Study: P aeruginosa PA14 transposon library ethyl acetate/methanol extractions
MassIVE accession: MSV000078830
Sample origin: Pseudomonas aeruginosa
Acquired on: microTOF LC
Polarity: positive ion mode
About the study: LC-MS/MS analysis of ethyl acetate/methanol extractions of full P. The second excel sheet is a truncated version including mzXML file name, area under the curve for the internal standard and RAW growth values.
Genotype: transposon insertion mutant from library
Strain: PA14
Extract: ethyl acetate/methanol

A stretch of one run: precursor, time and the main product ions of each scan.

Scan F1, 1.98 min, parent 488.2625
88.040 = 0.092, 100.082 = 0.092, 120.084 = 0.255
126.055 = 0.086, 129.069 = 0.092, 130.048 = 0.109
147.077 = 0.155, 153.061 = 0.103, 167.114 = 0.092
169.099 = 0.112, 184.054 = 0.089, 187.102 = 0.095
199.075 = 0.100, 199.147 = 0.095, 213.120 = 0.100
217.132 = 0.433, 218.142 = 0.109, 223.098 = 0.089
229.074 = 0.106, 229.158 = 0.327, 230.170 = 0.120
232.108 = 0.089, 244.133 = 1.000, 245.130 = 0.404
247.134 = 0.135, 302.100 = 0.092, 341.183 = 0.481
452.236 = 0.092

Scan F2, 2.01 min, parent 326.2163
69.071 = 0.049, 70.067 = 0.173, 72.085 = 0.051
81.067 = 0.040, 84.043 = 0.042, 86.096 = 0.428
87.098 = 0.079, 98.058 = 0.048, 113.032 = 0.039
116.072 = 0.138, 123.050 = 0.048, 125.074 = 0.040
129.105 = 0.048, 146.025 = 0.074, 167.156 = 0.040
181.096 = 0.060, 182.096 = 0.044, 183.151 = 0.182
185.165 = 0.098, 187.058 = 0.038, 188.114 = 0.038
208.064 = 0.051, 209.094 = 0.039, 213.125 = 1.000
214.130 = 0.092, 215.134 = 0.094, 229.156 = 0.198
284.955 = 0.061

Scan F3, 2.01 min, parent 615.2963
101.071 = 0.198, 129.093 = 0.140, 132.099 = 0.177
136.077 = 0.125, 195.081 = 0.165, 199.120 = 0.129
209.089 = 0.195, 212.101 = 0.165, 218.146 = 0.121
224.108 = 0.125, 229.151 = 0.294, 240.104 = 0.217
241.083 = 0.261, 247.115 = 1.000, 248.127 = 0.140
257.123 = 0.202, 258.105 = 0.151, 276.137 = 0.132
340.143 = 0.169, 346.972 = 0.118, 352.108 = 0.129
357.849 = 0.143, 368.171 = 0.198, 369.169 = 0.177
386.166 = 0.184, 393.179 = 0.129, 401.092 = 0.118
615.294 = 0.213

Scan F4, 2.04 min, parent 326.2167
70.067 = 0.220, 72.079 = 0.071, 86.096 = 0.458
88.022 = 0.042, 95.088 = 0.032, 98.065 = 0.051
108.896 = 0.045, 114.037 = 0.036, 116.073 = 0.397
120.043 = 0.046, 136.099 = 0.048, 139.075 = 0.033
140.009 = 0.047, 153.140 = 0.033, 155.118 = 0.038
172.045 = 0.113, 181.099 = 0.036, 183.150 = 0.129
185.167 = 0.259, 192.051 = 0.037, 204.052 = 0.035
211.142 = 0.037, 213.125 = 1.000, 214.124 = 0.048
215.135 = 0.038, 229.158 = 0.139, 230.151 = 0.036
234.172 = 0.033

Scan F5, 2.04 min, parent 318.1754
70.068 = 0.101, 86.097 = 0.055, 120.086 = 0.176
125.079 = 0.097, 135.097 = 0.096, 136.084 = 0.074
138.059 = 0.055, 147.115 = 0.146, 153.105 = 0.346
160.075 = 0.248, 165.094 = 0.055, 173.131 = 0.132
181.098 = 0.109, 200.129 = 0.058, 209.119 = 0.068
214.154 = 0.064, 217.135 = 0.132, 227.121 = 0.388
228.130 = 0.053, 240.150 = 0.076, 244.166 = 0.296
255.117 = 0.325, 256.117 = 0.079, 268.166 = 0.053
282.161 = 0.077, 283.127 = 0.088, 300.173 = 1.000
301.178 = 0.236

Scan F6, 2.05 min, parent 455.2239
70.068 = 0.147, 84.043 = 0.057, 94.067 = 0.035
102.062 = 0.042, 129.102 = 0.057, 147.080 = 0.030
167.082 = 0.083, 169.136 = 0.092, 170.145 = 0.046
173.092 = 0.032, 181.129 = 0.030, 187.101 = 0.029
195.077 = 0.127, 211.147 = 0.033, 213.091 = 0.177
214.089 = 0.031, 215.140 = 1.000, 216.146 = 0.151
225.095 = 0.037, 241.085 = 0.045, 245.115 = 0.192
292.126 = 0.088, 293.126 = 0.041, 312.125 = 0.032
334.185 = 0.030, 347.138 = 0.033, 360.180 = 0.033
363.733 = 0.050

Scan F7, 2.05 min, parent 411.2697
70.067 = 0.042, 72.077 = 0.048, 116.070 = 0.140
130.084 = 0.033, 142.121 = 0.034, 153.093 = 0.033
164.113 = 0.041, 166.062 = 0.033, 171.149 = 0.060
173.134 = 0.053, 182.070 = 0.036, 185.119 = 0.034
186.083 = 0.045, 195.111 = 0.033, 198.132 = 0.034
200.147 = 0.055, 203.104 = 0.048, 213.124 = 1.000
214.131 = 0.145, 215.130 = 0.033, 229.156 = 0.053
238.142 = 0.060, 247.154 = 0.036, 285.171 = 0.037
287.177 = 0.034, 327.115 = 0.033, 341.214 = 0.036
377.154 = 0.037

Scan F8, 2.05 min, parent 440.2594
70.066 = 0.188, 86.095 = 0.142, 110.076 = 0.135
150.056 = 0.150, 167.084 = 0.362, 180.106 = 0.135
183.149 = 0.731, 184.109 = 0.231, 195.077 = 0.173
199.118 = 0.188, 200.138 = 0.165, 211.150 = 0.327
212.104 = 1.000, 213.116 = 0.223, 214.116 = 0.165
215.137 = 0.208, 229.157 = 0.535, 230.121 = 0.200
235.109 = 0.135, 244.166 = 0.358, 263.138 = 0.142
286.162 = 0.254, 310.150 = 0.335, 326.195 = 0.165
327.160 = 0.173, 334.209 = 0.154, 367.341 = 0.165
425.215 = 0.142

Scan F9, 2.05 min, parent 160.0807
77.041 = 0.029, 88.873 = 0.016, 90.049 = 0.019
95.050 = 0.069, 105.046 = 0.032, 106.054 = 0.018
115.058 = 0.019, 117.060 = 0.190, 118.065 = 0.044
120.050 = 0.024, 130.067 = 0.066, 132.072 = 0.031
142.068 = 0.038, 144.042 = 0.023, 145.054 = 0.020
146.069 = 0.030, 160.077 = 1.000

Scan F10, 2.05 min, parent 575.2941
84.043 = 0.125, 101.073 = 0.195, 110.076 = 0.257
169.093 = 0.195, 197.134 = 0.178, 198.123 = 0.155
211.156 = 0.191, 215.142 = 0.350, 216.100 = 0.300
217.128 = 0.700, 218.143 = 0.142, 226.125 = 0.294
229.153 = 0.356, 234.113 = 0.327, 235.099 = 0.145
244.136 = 0.152, 245.131 = 0.515, 246.129 = 0.135
259.074 = 0.165, 314.142 = 0.198, 331.161 = 0.479
350.192 = 0.135, 359.164 = 0.175, 410.195 = 0.175
428.214 = 1.000, 429.214 = 0.297, 470.241 = 0.165
575.301 = 0.145

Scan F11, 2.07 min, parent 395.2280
70.067 = 0.225, 84.045 = 0.149, 86.097 = 0.076
101.073 = 0.078, 110.074 = 0.973, 111.075 = 0.111
123.058 = 0.081, 155.094 = 0.886, 156.098 = 0.156
181.097 = 0.163, 183.151 = 0.109, 211.141 = 0.088
217.123 = 0.301, 221.099 = 0.109, 235.117 = 0.166
245.116 = 0.081, 248.112 = 0.156, 249.099 = 0.316
266.129 = 1.000, 267.129 = 0.115, 296.160 = 0.146
300.152 = 0.097, 302.167 = 0.069, 314.166 = 0.124
327.161 = 0.076, 339.199 = 0.103, 346.167 = 0.123
363.175 = 0.182

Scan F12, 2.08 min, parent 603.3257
126.060 = 0.021, 130.055 = 0.021, 136.077 = 0.054
137.083 = 0.029, 147.078 = 0.108, 169.135 = 0.133
170.143 = 0.022, 197.128 = 0.177, 198.129 = 0.021
203.100 = 0.021, 213.120 = 0.023, 227.105 = 0.047
228.104 = 0.022, 229.149 = 0.024, 233.128 = 0.079
244.132 = 1.000, 245.134 = 0.116, 261.129 = 0.062
326.165 = 0.021, 342.187 = 0.022, 346.124 = 0.021
360.189 = 0.060, 390.168 = 0.026, 407.191 = 0.083
457.246 = 0.023, 504.240 = 0.032

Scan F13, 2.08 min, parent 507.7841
70.065 = 0.136, 111.075 = 0.143, 147.080 = 0.151
155.099 = 0.160, 181.099 = 0.136, 197.129 = 0.145
199.109 = 0.131, 208.111 = 0.122, 217.121 = 1.000
221.103 = 0.147, 235.117 = 0.372, 237.112 = 0.203
263.148 = 0.136, 266.122 = 0.220, 272.137 = 0.149
296.158 = 0.163, 300.139 = 0.290, 314.173 = 0.989
328.182 = 0.192, 345.165 = 0.267, 346.154 = 0.325
363.188 = 0.134, 447.232 = 0.138, 473.226 = 0.118
474.217 = 0.325, 475.210 = 0.131, 476.258 = 0.147
492.232 = 0.122

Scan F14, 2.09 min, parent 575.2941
70.070 = 0.121, 110.076 = 0.170, 120.082 = 0.250
195.120 = 0.140, 198.125 = 0.157, 215.142 = 0.209
216.143 = 0.231, 217.130 = 0.489, 225.122 = 0.132
226.115 = 0.187, 229.160 = 0.412, 230.115 = 0.879
231.116 = 0.434, 232.121 = 0.192, 233.120 = 0.115
243.131 = 0.118, 244.135 = 0.272, 245.126 = 0.456
255.094 = 0.135, 312.195 = 0.113, 314.157 = 0.148
328.131 = 0.143, 331.164 = 0.503, 332.143 = 0.121
376.192 = 0.148, 428.215 = 1.000, 429.220 = 0.124
575.289 = 0.118

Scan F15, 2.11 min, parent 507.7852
70.068 = 0.098, 110.074 = 0.158, 155.092 = 0.091
181.099 = 0.105, 191.084 = 0.204, 208.111 = 0.106
209.095 = 0.090, 213.122 = 0.079, 217.120 = 1.000
218.120 = 0.105, 235.121 = 0.133, 237.116 = 0.148
246.125 = 0.119, 249.101 = 0.080, 266.127 = 0.335
302.163 = 0.078, 314.176 = 0.667, 315.175 = 0.072
328.151 = 0.088, 328.685 = 0.075, 345.169 = 0.288
346.157 = 0.241, 363.178 = 0.321, 473.228 = 0.180
474.211 = 0.479, 475.217 = 0.076, 476.258 = 0.079
491.239 = 0.151

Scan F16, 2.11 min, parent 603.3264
130.054 = 0.024, 136.077 = 0.052, 147.079 = 0.138
169.135 = 0.111, 197.130 = 0.155, 198.131 = 0.021
227.104 = 0.051, 233.130 = 0.048, 244.132 = 1.000
245.133 = 0.085, 261.125 = 0.104, 360.196 = 0.048
407.197 = 0.081, 457.242 = 0.038, 504.247 = 0.054

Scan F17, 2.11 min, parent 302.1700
70.065 = 0.317, 84.042 = 0.297, 86.090 = 0.096
91.050 = 0.076, 98.062 = 0.076, 113.080 = 0.086
126.060 = 0.109, 130.051 = 0.310, 131.052 = 0.081
136.078 = 1.000, 137.068 = 0.096, 145.052 = 0.096
147.075 = 0.264, 148.060 = 0.089, 151.120 = 0.102
169.137 = 0.457, 189.051 = 0.096, 197.131 = 0.614
198.144 = 0.084, 215.123 = 0.096, 227.100 = 0.297
233.130 = 0.774, 244.134 = 0.312, 257.145 = 0.127
258.896 = 0.140, 261.126 = 0.117, 275.069 = 0.084
283.109 = 0.107

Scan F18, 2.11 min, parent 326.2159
70.067 = 0.145, 72.080 = 0.152, 86.095 = 0.133
100.025 = 0.082, 116.072 = 0.271, 125.074 = 0.082
144.054 = 0.070, 146.031 = 0.075, 166.153 = 0.077
172.040 = 0.093, 178.084 = 0.075, 180.046 = 0.077
180.117 = 0.201, 183.151 = 0.771, 184.153 = 0.156
185.171 = 0.143, 190.034 = 0.082, 208.106 = 0.236
211.150 = 0.096, 213.125 = 0.252, 215.141 = 0.348
217.122 = 0.124, 229.157 = 1.000, 268.156 = 0.075
276.176 = 0.096, 277.168 = 0.072, 296.154 = 0.086
299.182 = 0.075

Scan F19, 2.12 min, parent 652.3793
86.095 = 0.062, 180.113 = 0.053, 181.102 = 0.092
182.131 = 0.036, 195.114 = 0.034, 198.126 = 0.055
208.111 = 0.162, 209.096 = 0.055, 211.146 = 0.046
213.128 = 0.088, 217.120 = 0.317, 226.120 = 0.104
236.853 = 0.032, 244.140 = 0.035, 276.167 = 0.098
294.189 = 0.049, 296.164 = 0.051, 314.172 = 1.000
315.175 = 0.212, 321.194 = 0.148, 322.180 = 0.177
323.183 = 0.045, 339.203 = 0.209, 340.209 = 0.040
427.256 = 0.093, 436.248 = 0.042, 634.353 = 0.150
635.362 = 0.046

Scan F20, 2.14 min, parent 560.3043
70.068 = 0.032, 86.098 = 0.054, 102.056 = 0.021
168.067 = 0.031, 185.095 = 0.040, 199.109 = 0.044
203.104 = 0.297, 204.110 = 0.040, 217.120 = 1.000
218.123 = 0.086, 231.100 = 0.539, 232.099 = 0.032
244.129 = 0.033, 245.111 = 0.039, 330.210 = 0.034

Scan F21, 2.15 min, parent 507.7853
110.074 = 0.154, 155.092 = 0.108, 181.097 = 0.102
182.096 = 0.092, 191.088 = 0.082, 195.115 = 0.140
208.114 = 0.128, 209.091 = 0.102, 213.124 = 0.101
217.120 = 1.000, 235.118 = 0.108, 237.115 = 0.236
246.122 = 0.155, 249.103 = 0.091, 266.128 = 0.305
296.170 = 0.151, 300.151 = 0.144, 302.162 = 0.092
314.177 = 0.400, 315.169 = 0.110, 328.183 = 0.196
328.684 = 0.106, 345.172 = 0.113, 346.152 = 0.215
363.179 = 0.323, 473.241 = 0.096, 474.213 = 0.196
491.232 = 0.138

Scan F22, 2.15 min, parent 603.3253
70.063 = 0.036, 120.084 = 0.032, 136.079 = 0.172
140.085 = 0.033, 147.077 = 0.115, 169.135 = 0.147
197.131 = 0.316, 204.117 = 0.032, 217.116 = 0.048
227.100 = 0.141, 229.117 = 0.042, 230.108 = 0.042
232.099 = 0.033, 233.129 = 0.189, 241.139 = 0.035
244.131 = 1.000, 245.126 = 0.124, 261.123 = 0.147
262.134 = 0.054, 277.113 = 0.034, 299.172 = 0.036
314.162 = 0.046, 326.173 = 0.134, 360.193 = 0.041
361.180 = 0.049, 407.196 = 0.076, 489.234 = 0.062
504.240 = 0.036

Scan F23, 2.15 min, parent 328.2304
70.071 = 0.150, 86.095 = 0.067, 98.059 = 0.041
116.076 = 0.114, 123.044 = 0.046, 153.140 = 0.068
155.115 = 0.045, 169.137 = 0.099, 170.087 = 0.050
180.113 = 0.094, 181.097 = 0.069, 183.153 = 0.158
185.168 = 0.052, 197.125 = 0.068, 207.106 = 0.055
208.114 = 0.063, 213.124 = 0.089, 215.141 = 0.167
216.126 = 0.054, 226.123 = 0.090, 229.156 = 1.000
230.158 = 0.121, 235.100 = 0.044, 267.166 = 0.046
268.094 = 0.041, 275.118 = 0.048, 276.178 = 0.043
322.174 = 0.055

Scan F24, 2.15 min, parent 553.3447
70.070 = 0.028, 72.080 = 0.024, 130.049 = 0.032
147.077 = 0.111, 167.080 = 0.037, 183.155 = 0.160
184.114 = 0.064, 196.065 = 0.045, 198.125 = 0.022
201.123 = 0.055, 211.147 = 0.241, 212.106 = 0.223
213.099 = 0.051, 227.104 = 0.071, 229.142 = 0.044
230.121 = 0.036, 244.132 = 1.000, 245.132 = 0.177
292.204 = 0.042, 310.144 = 0.024, 310.224 = 0.073
311.221 = 0.026, 326.205 = 0.069, 327.169 = 0.116
328.179 = 0.031, 440.260 = 0.036, 441.243 = 0.022
553.342 = 0.030

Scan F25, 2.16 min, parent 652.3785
155.087 = 0.041, 181.098 = 0.053, 195.115 = 0.035
198.112 = 0.037, 199.109 = 0.035, 208.112 = 0.045
209.098 = 0.100, 211.140 = 0.074, 217.121 = 0.326
226.113 = 0.044, 229.153 = 0.058, 274.139 = 0.035
276.172 = 0.056, 302.134 = 0.045, 304.177 = 0.049
314.174 = 1.000, 315.176 = 0.146, 321.202 = 0.055
322.179 = 0.078, 330.260 = 0.039, 339.210 = 0.321
421.152 = 0.035, 427.252 = 0.068, 449.260 = 0.037
480.243 = 0.037, 536.710 = 0.038, 634.347 = 0.090
635.360 = 0.047

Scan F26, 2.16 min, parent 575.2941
87.104 = 0.130, 120.085 = 0.422, 167.111 = 0.121
215.140 = 0.116, 216.097 = 0.118, 217.133 = 0.801
218.131 = 0.127, 223.156 = 0.130, 226.123 = 0.231
229.160 = 0.110, 234.119 = 0.194, 244.132 = 0.165
245.131 = 0.396, 246.134 = 0.139, 260.169 = 0.104
273.127 = 0.110, 314.143 = 0.159, 322.166 = 0.136
323.171 = 0.159, 330.225 = 0.124, 331.167 = 0.598
332.160 = 0.168, 359.202 = 0.124, 363.188 = 0.136
365.183 = 0.107, 428.214 = 1.000, 429.213 = 0.182
470.238 = 0.136

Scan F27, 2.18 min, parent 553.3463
86.097 = 0.055, 98.065 = 0.030, 126.058 = 0.022
130.053 = 0.042, 147.079 = 0.212, 169.134 = 0.032
183.152 = 0.153, 197.132 = 0.034, 211.145 = 0.356
226.122 = 0.029, 227.107 = 0.051, 229.157 = 0.073
244.132 = 1.000, 245.134 = 0.161, 292.203 = 0.030
310.220 = 0.049, 343.204 = 0.043, 553.347 = 0.030

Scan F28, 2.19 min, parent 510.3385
70.066 = 0.191, 110.073 = 0.109, 116.073 = 0.159
127.085 = 0.079, 155.090 = 0.165, 159.086 = 0.075
171.149 = 0.137, 181.096 = 0.111, 197.119 = 0.079
199.145 = 0.467, 213.126 = 1.000, 214.123 = 0.139
217.122 = 0.403, 218.116 = 0.081, 228.125 = 0.069
233.100 = 0.092, 234.123 = 0.083, 235.116 = 0.116
237.120 = 0.131, 239.114 = 0.069, 261.142 = 0.079
267.111 = 0.120, 314.167 = 0.219, 339.685 = 0.071
345.165 = 0.105, 346.149 = 0.081, 363.164 = 0.150
474.208 = 0.158

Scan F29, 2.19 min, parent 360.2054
70.067 = 0.098, 86.096 = 0.210, 98.995 = 0.093
130.048 = 0.093, 132.106 = 0.082, 137.068 = 0.090
156.073 = 0.087, 181.095 = 0.076, 183.115 = 0.137
201.113 = 0.158, 202.131 = 0.087, 213.083 = 0.109
217.137 = 0.107, 227.119 = 0.087, 229.156 = 1.000
230.154 = 0.115, 235.129 = 0.090, 236.088 = 0.074
243.076 = 0.085, 246.103 = 0.104, 247.116 = 0.246
265.179 = 0.074, 274.107 = 0.109, 301.137 = 0.090
310.208 = 0.107, 312.176 = 0.079, 331.105 = 0.087
346.142 = 0.079

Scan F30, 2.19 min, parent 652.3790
180.114 = 0.100, 181.102 = 0.115, 184.153 = 0.069
187.110 = 0.077, 193.095 = 0.077, 197.146 = 0.090
198.114 = 0.069, 208.112 = 0.213, 211.149 = 0.109
213.123 = 0.105, 217.116 = 0.205, 218.131 = 0.069
226.127 = 0.174, 238.119 = 0.073, 245.132 = 0.073
284.117 = 0.077, 295.126 = 0.094, 299.116 = 0.077
313.123 = 0.069, 314.172 = 1.000, 322.176 = 0.123
339.201 = 0.270, 367.133 = 0.090, 391.227 = 0.077
411.203 = 0.073, 481.264 = 0.103, 534.319 = 0.071
634.360 = 0.155
